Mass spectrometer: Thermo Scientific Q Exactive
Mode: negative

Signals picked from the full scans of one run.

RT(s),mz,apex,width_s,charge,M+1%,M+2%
153,200.961,8.8e4,4,-,-,-
153,278.938,7.9e4,37,1,24,37
153,139.985,6.4e4,11,-,-,-
153,176.981,6.2e4,13,-,-,-
153,208.935,4.4e4,13,-,-,-
153,132.946,4.3e4,11,-,-,-
153,199.964,3.9e4,3,-,-,-
154,150.056,2.9e5,14,-,-,-
154,252.941,2.8e5,5,-,-,-
154,197.958,1.9e5,39,-,-,-
154,173.968,1.7e5,4,-,-,-
154,116.929,1.5e5,4,-,-,-
154,160.935,1.5e5,3,-,-,-
154,190.037,1.4e5,7,-,-,-
154,319.140,1.4e5,5,-,-,-
154,191.020,1.2e5,7,-,-,-
154,204.043,1.2e5,6,-,-,-
154,254.939,1.1e5,5,-,-,-
154,255.822,8.4e4,4,-,-,-
154,132.886,8.3e4,7,-,-,-
154,618.176,7.6e4,12,-,-,-
154,199.954,7.2e4,39,-,-,-
154,251.945,6.2e4,6,-,-,-
154,138.056,6.2e4,13,-,-,-
154,218.965,4.6e4,12,-,-,-
154,200.951,4.6e4,38,-,-,-
154,326.111,4.4e4,10,-,-,-
154,234.931,4.3e4,6,-,-,-
154,253.942,3.9e4,4,-,-,-
154,131.014,3.9e4,2,-,-,-
154,112.015,3.9e4,31,-,-,-
154,159.939,3.5e4,2,-,-,-
155,128.892,3.0e5,5,1,13,104
155,93.035,1.6e5,10,-,-,-
155,257.819,7.6e4,4,-,-,-
155,77.015,7.1e4,43,-,-,-
155,276.978,4.8e4,5,-,-,-
155,194.906,4.6e4,4,-,-,-
155,356.915,3.9e4,19,-,-,-
155,302.066,2.7e5,5,1,12,33
155,94.965,1.5e5,14,-,-,-
155,166.836,1.4e5,6,-,-,-
155,79.957,1.2e5,7,-,-,-
155,150.887,8.6e4,11,-,-,-
155,149.024,5.8e4,184,-,-,-
155,132.993,4.9e4,2,-,-,-
155,329.922,4.2e4,9,-,-,-
155,294.993,3.5e4,3,-,-,-
156,225.026,3.8e5,5,-,-,-
156,223.029,3.8e5,5,-,-,-
156,130.996,3.0e5,4,-,-,-
156,279.039,2.8e5,6,1,10,33
156,159.905,2.7e5,4,-,-,-
156,166.835,1.8e5,6,-,-,-
156,164.838,1.8e5,6,-,-,-
156,130.957,1.4e5,34,-,-,-
156,330.919,1.3e5,9,1,22,47
156,122.976,1.3e5,6,-,-,-
156,307.112,1.1e5,4,-,-,-
156,321.081,1.0e5,4,-,-,-
156,168.832,8.9e4,4,-,-,-
156,258.921,6.7e4,7,-,-,-
156,319.056,4.9e4,5,-,-,-
156,176.997,3.7e4,2,-,-,-
156,230.997,3.5e4,4,-,-,-
156,162.982,3.5e4,23,-,-,-
156,166.051,1.9e5,16,-,-,-
156,213.052,1.3e5,11,-,-,-
156,119.976,1.0e5,7,-,-,-
156,261.055,8.5e4,5,-,-,-
156,97.965,8.4e4,4,-,-,-
156,186.925,7.9e4,4,-,-,-
156,145.014,7.2e4,8,-,-,-
156,130.992,7.1e4,5,-,-,-
156,169.070,6.4e4,12,-,-,-
156,132.954,6.0e4,12,-,-,-
156,243.062,5.6e4,8,-,-,-
156,165.981,5.2e4,6,-,-,-
156,317.059,5.1e4,4,-,-,-
156,228.026,4.8e4,20,-,-,-
156,194.956,4.6e4,16,-,-,-
156,206.040,4.2e4,5,-,-,-
156,155.046,4.1e4,7,-,-,-
156,325.107,3.9e4,4,-,-,-
156,233.060,3.6e4,4,-,-,-
156,203.056,3.5e4,5,-,-,-
156,186.958,3.2e4,4,-,-,-
157,119.947,3.6e5,16,-,-,-
157,132.900,3.4e5,5,-,-,-
157,99.009,2.4e5,14,-,-,-
157,146.082,2.3e5,5,-,-,-
157,137.892,2.1e5,5,-,-,-
157,124.988,1.6e5,4,-,-,-
157,280.076,1.5e5,4,-,-,-
157,158.847,1.5e5,10,-,-,-
157,243.103,1.5e5,4,-,-,-
157,220.107,1.4e5,4,-,-,-
157,121.944,1.3e5,14,-,-,-
157,218.000,1.2e5,4,-,-,-
157,112.988,1.1e5,9,-,-,-
157,111.009,1.0e5,11,-,-,-
157,218.207,9.7e4,7,-,-,-
157,171.831,8.7e4,5,-,-,-
157,189.861,6.5e4,6,-,-,-
157,201.088,5.6e4,5,-,-,-
157,250.048,5.6e4,4,-,-,-
157,211.036,5.4e4,12,-,-,-
157,282.073,5.2e4,4,-,-,-
157,138.890,5.1e4,4,-,-,-
157,215.104,4.9e4,3,-,-,-
157,176.836,4.3e4,4,-,-,-
157,329.153,4.1e4,5,-,-,-
157,303.145,4.0e4,8,-,-,-
157,205.072,3.8e4,3,-,-,-
157,246.913,3.8e4,5,-,-,-
157,139.040,3.5e4,35,-,-,-
157,349.187,3.4e4,5,-,-,-
157,275.114,3.2e4,9,-,-,-
157,126.905,2.9e5,6,-,-,-
157,140.963,2.2e5,5,-,-,-
157,171.832,1.7e5,8,-,-,-
157,390.294,1.0e5,62,-,-,-
157,152.884,9.4e4,9,-,-,-
157,173.829,7.2e4,6,-,-,-
157,144.067,7.2e4,59,-,-,-
157,83.001,7.1e4,17,-,-,-
157,166.833,6.3e4,10,-,-,-
157,242.042,5.3e4,16,-,-,-
157,210.842,5.0e4,9,-,-,-
157,144.992,4.2e4,47,-,-,-
158,193.815,2.8e5,8,-,-,-
158,141.070,1.9e5,4,-,-,-
158,174.839,1.4e5,5,-,-,-
158,154.869,9.8e4,8,-,-,-
158,218.205,7.8e4,4,-,-,-
158,203.799,5.3e4,8,-,-,-
158,76.012,4.1e4,38,-,-,-
158,195.087,4.0e4,13,-,-,-
158,151.874,4.0e4,8,-,-,-
159,172.842,1.4e5,6,-,-,-
159,157.863,8.2e4,8,-,-,-
159,134.945,4.1e4,4,-,-,-
160,417.322,1.3e5,59,1,27,-
160,198.808,1.3e5,8,-,-,-
160,156.866,6.5e4,8,-,-,-
160,91.031,6.3e4,5,-,-,-
160,248.973,3.6e4,23,-,-,-
160,186.103,2.3e5,180,1,13,-
160,140.994,1.6e5,16,1,15,40
160,268.801,9.5e4,6,-,-,-
160,179.038,9.4e4,8,-,-,-
160,127.997,4.5e4,25,-,-,-
160,195.899,4.2e4,7,-,-,-
160,312.908,3.3e4,30,-,-,-
161,165.837,1.1e5,15,-,-,-
161,163.840,1.1e5,14,-,-,-
161,139.998,6.5e4,15,-,-,-
161,270.798,5.2e4,9,-,-,-
161,266.804,4.8e4,9,-,-,-
161,110.976,3.2e4,5,-,-,-
162,234.976,6.4e4,30,-,-,-
162,193.013,5.1e4,11,-,-,-
162,179.842,3.9e4,10,-,-,-
162,141.868,3.2e4,15,-,-,-
163,114.031,5.2e4,10,-,-,-
163,80.965,4.6e4,8,-,-,-
163,83.050,4.1e4,5,-,-,-
163,160.843,5.0e4,8,-,-,-
164,91.031,1.4e5,3,-,-,-
164,187.861,6.5e4,12,-,-,-
164,314.946,4.4e4,21,-,-,-
165,141.071,2.7e5,10,-,-,-
165,83.001,5.3e4,5,-,-,-
165,218.001,5.2e4,4,-,-,-
165,584.205,3.6e4,9,-,-,-
165,111.020,2.5e5,38,-,-,-
166,155.010,1.6e5,8,-,-,-
166,189.858,3.9e4,15,-,-,-
166,126.905,3.6e5,7,-,-,-
166,183.102,9.4e4,184,-,-,-
166,176.002,4.2e4,9,-,-,-
167,162.042,6.4e4,7,-,-,-
167,199.134,5.9e4,183,-,-,-
167,190.052,3.8e4,8,-,-,-
168,127.001,2.0e5,22,-,-,-
168,202.026,8.0e4,24,-,-,-
168,115.021,7.5e4,10,-,-,-
168,187.042,4.4e4,8,-,-,-
168,305.023,3.7e4,17,-,-,-
168,83.050,3.5e4,4,-,-,-
168,133.031,7.6e4,9,-,-,-
168,164.140,6.9e4,7,-,-,-
168,121.073,4.0e4,4,-,-,-
168,159.869,3.9e4,19,-,-,-
168,222.937,3.5e4,12,-,-,-
169,140.964,2.7e5,11,-,-,-
169,219.077,1.1e5,15,-,-,-
169,218.208,5.6e4,7,-,-,-
169,190.044,5.1e4,12,-,-,-
169,202.029,4.1e4,22,-,-,-
169,171.027,3.6e4,12,-,-,-
169,96.962,3.2e4,5,-,-,-
169,104.021,2.7e5,17,-,-,-
170,155.874,2.3e5,21,-,-,-
170,157.872,8.5e4,21,-,-,-
170,182.921,4.8e4,6,-,-,-
170,89.051,1.2e5,12,-,-,-
170,218.006,7.0e4,27,-,-,-
170,120.035,3.9e4,18,-,-,-
171,165.038,9.7e4,18,-,-,-
171,103.024,3.7e4,17,-,-,-
172,141.070,2.8e5,5,-,-,-
172,157.871,5.8e4,20,-,-,-
172,253.031,5.4e4,21,-,-,-
172,164.984,4.3e4,19,-,-,-
172,143.021,2.0e5,27,-,-,-
172,179.038,1.1e5,14,-,-,-
172,137.991,4.5e4,18,-,-,-
172,307.095,3.6e4,11,-,-,-
173,223.020,3.0e5,22,-,-,-
173,138.988,1.8e5,18,-,-,-
173,169.087,1.3e5,184,-,-,-
173,121.031,1.1e5,24,-,-,-
173,300.106,6.8e4,8,-,-,-
173,203.023,6.7e4,25,-,-,-
173,164.042,5.5e4,18,-,-,-
173,299.006,4.5e4,17,-,-,-
173,204.970,4.1e4,13,-,-,-
173,98.949,3.6e4,21,-,-,-
173,235.974,3.3e4,11,-,-,-
173,172.106,3.3e4,17,-,-,-
173,143.991,8.6e4,15,-,-,-
173,246.981,6.2e4,12,-,-,-
173,170.082,3.8e4,37,-,-,-
174,141.071,2.5e5,11,-,-,-
174,136.862,1.4e5,30,-,-,-
174,218.206,1.2e5,11,-,-,-
174,222.030,6.3e4,12,-,-,-
174,220.110,5.1e4,9,-,-,-
175,160.935,1.1e5,16,-,-,-
175,138.860,1.1e5,26,-,-,-
175,133.051,6.0e4,27,-,-,-
175,182.922,5.7e4,11,-,-,-
175,158.989,5.3e4,26,-,-,-
175,246.075,3.0e5,11,1,10,-
175,140.963,2.7e5,9,-,-,-
175,199.097,1.8e5,182,-,-,-
175,164.004,1.4e5,6,-,-,-
175,180.923,1.3e5,17,-,-,-
175,158.939,8.5e4,21,-,-,-
175,159.939,3.5e4,15,-,-,-
176,151.026,3.0e5,6,-,-,-
176,88.040,2.0e5,16,-,-,-
176,130.039,1.7e5,8,-,-,-
176,185.118,1.0e5,182,-,-,-
176,174.992,8.0e4,24,-,-,-
176,161.082,6.8e4,18,-,-,-
176,175.025,2.2e5,7,-,-,-
176,437.214,4.8e4,8,-,-,-
176,219.101,4.2e4,10,-,-,-
176,191.092,4.0e4,25,-,-,-
176,283.972,3.8e4,5,-,-,-
176,139.020,3.2e4,22,-,-,-
177,116.051,1.2e5,6,-,-,-
177,322.077,8.3e4,9,-,-,-
177,285.086,7.8e4,10,-,-,-
177,295.050,6.2e4,5,-,-,-
177,97.029,6.2e4,86,-,-,-
177,216.088,6.1e4,13,-,-,-
177,181.009,5.9e4,19,-,-,-
177,165.069,5.3e4,8,-,-,-
177,83.050,5.3e4,16,-,-,-
177,347.171,4.3e4,18,-,-,-
177,142.066,3.8e4,6,-,-,-
177,128.045,3.6e4,29,-,-,-
177,227.129,3.4e4,27,-,-,-
178,177.077,9.2e4,18,-,-,-
178,158.061,6.3e4,7,-,-,-
178,261.134,3.5e4,15,-,-,-
178,287.150,3.4e4,9,-,-,-
178,254.015,1.6e5,22,-,-,-
178,162.056,1.4e5,10,-,-,-
178,144.045,1.3e5,14,-,-,-
178,181.966,1.1e5,6,-,-,-
178,239.060,7.2e4,73,-,-,-
178,165.056,6.3e4,39,-,-,-
178,157.077,5.1e4,19,-,-,-
178,118.066,3.9e4,16,-,-,-
178,161.036,3.6e4,3,-,-,-
178,127.015,3.6e4,29,-,-,-
178,215.051,3.5e4,26,-,-,-
178,183.963,3.3e4,4,-,-,-
179,208.985,3.6e5,5,-,-,-
179,127.897,3.3e5,29,-,-,-
179,322.069,9.5e4,6,-,-,-
179,236.005,6.2e4,35,-,-,-
179,148.906,4.6e4,21,-,-,-
179,257.139,4.5e4,22,-,-,-
179,173.118,3.7e4,52,-,-,-
179,303.029,3.3e4,11,-,-,-
179,315.181,3.2e4,5,-,-,-
179,171.103,2.6e5,195,-,-,-
179,418.000,5.1e4,11,-,-,-
179,171.958,4.2e4,8,-,-,-
179,343.118,4.1e4,4,-,-,-
179,229.144,3.9e4,14,-,-,-
179,103.957,3.4e4,14,-,-,-
180,143.916,6.7e4,11,-,-,-
180,268.997,4.4e4,7,-,-,-
180,163.076,3.2e4,31,-,-,-
180,134.866,3.6e5,10,-,-,-
180,116.044,6.6e4,153,-,-,-
180,141.056,6.5e4,63,-,-,-
181,83.001,6.7e4,38,-,-,-
181,131.084,6.5e4,11,-,-,-
181,197.082,4.3e4,71,-,-,-
181,216.041,3.6e4,12,-,-,-
181,139.015,3.6e4,29,-,-,-
182,167.021,2.0e5,8,-,-,-
182,102.020,1.2e5,17,-,-,-
182,137.036,1.1e5,19,-,-,-
182,213.077,7.7e4,63,-,-,-
182,120.987,4.9e4,16,-,-,-
182,163.061,4.6e4,12,-,-,-
182,273.000,4.1e4,11,-,-,-
182,93.046,4.0e4,6,-,-,-
182,456.202,3.7e4,6,-,-,-
182,74.024,1.7e5,14,-,-,-
182,201.113,9.9e4,16,-,-,-
182,181.029,7.6e4,11,-,-,-
182,215.104,6.3e4,8,-,-,-
182,237.210,5.5e4,5,-,-,-
182,126.020,5.0e4,12,-,-,-
182,180.981,4.9e4,11,-,-,-
182,84.022,4.5e4,67,-,-,-
182,127.051,4.4e4,15,-,-,-
182,144.075,3.3e4,11,-,-,-
183,173.093,1.2e5,8,-,-,-
183,206.049,5.9e4,8,-,-,-
183,196.073,4.9e4,10,-,-,-
183,215.129,4.4e4,23,-,-,-
183,167.046,3.4e4,5,-,-,-
183,223.064,3.3e4,8,-,-,-
183,171.066,2.9e5,12,1,11,-
183,206.010,2.6e5,12,-,-,-
183,189.077,2.5e5,9,-,-,-
183,384.088,2.0e5,12,-,-,-
183,105.019,2.0e5,9,-,-,-
183,181.014,1.5e5,9,-,-,-
183,127.077,1.4e5,11,-,-,-
183,108.029,1.3e5,12,-,-,-
183,217.108,1.1e5,22,-,-,-
183,199.038,9.2e4,7,-,-,-
183,199.061,8.8e4,11,-,-,-
183,149.045,7.8e4,9,-,-,-
183,221.067,7.6e4,9,-,-,-
183,238.088,7.2e4,6,-,-,-
183,200.020,6.9e4,6,-,-,-
183,145.062,6.1e4,7,-,-,-
183,185.045,5.7e4,20,-,-,-
183,132.030,5.7e4,9,-,-,-
183,181.017,5.3e4,7,-,-,-
183,231.124,4.7e4,21,-,-,-
183,250.068,4.2e4,6,-,-,-
183,157.014,4.2e4,3,-,-,-
183,201.088,3.6e4,16,-,-,-
183,139.051,3.4e4,16,-,-,-
184,231.098,3.4e5,7,1,12,-
184,362.106,3.1e5,8,-,-,-
184,337.044,2.7e5,8,-,-,-
184,238.039,2.1e5,8,-,-,-
184,184.958,1.9e5,6,-,-,-
184,252.055,1.9e5,8,-,-,-
184,185.022,1.9e5,6,-,-,-
184,265.083,1.8e5,6,-,-,-
184,173.057,1.5e5,8,-,-,-
184,319.094,1.2e5,12,-,-,-
184,360.071,1.0e5,6,-,-,-
184,249.098,9.7e4,9,-,-,-
184,349.080,9.6e4,6,-,-,-
184,259.073,9.4e4,15,-,-,-
184,179.056,9.3e4,8,-,-,-
184,279.094,8.7e4,7,-,-,-
184,527.133,8.0e4,7,-,-,-
184,81.953,7.1e4,11,-,-,-
184,275.114,7.0e4,35,-,-,-
184,133.014,5.8e4,15,-,-,-
184,229.071,5.6e4,12,-,-,-
184,215.067,4.8e4,7,-,-,-
184,102.056,4.8e4,82,-,-,-
184,152.035,4.5e4,89,-,-,-
184,177.040,4.4e4,21,-,-,-
184,299.092,4.4e4,4,-,-,-
184,227.092,4.2e4,25,-,-,-
184,156.030,3.9e4,8,-,-,-
184,259.082,3.8e4,9,-,-,-
184,164.000,3.8e4,6,-,-,-
184,344.098,3.7e4,3,-,-,-
184,243.087,3.4e4,7,-,-,-
184,113.036,3.2e4,7,-,-,-
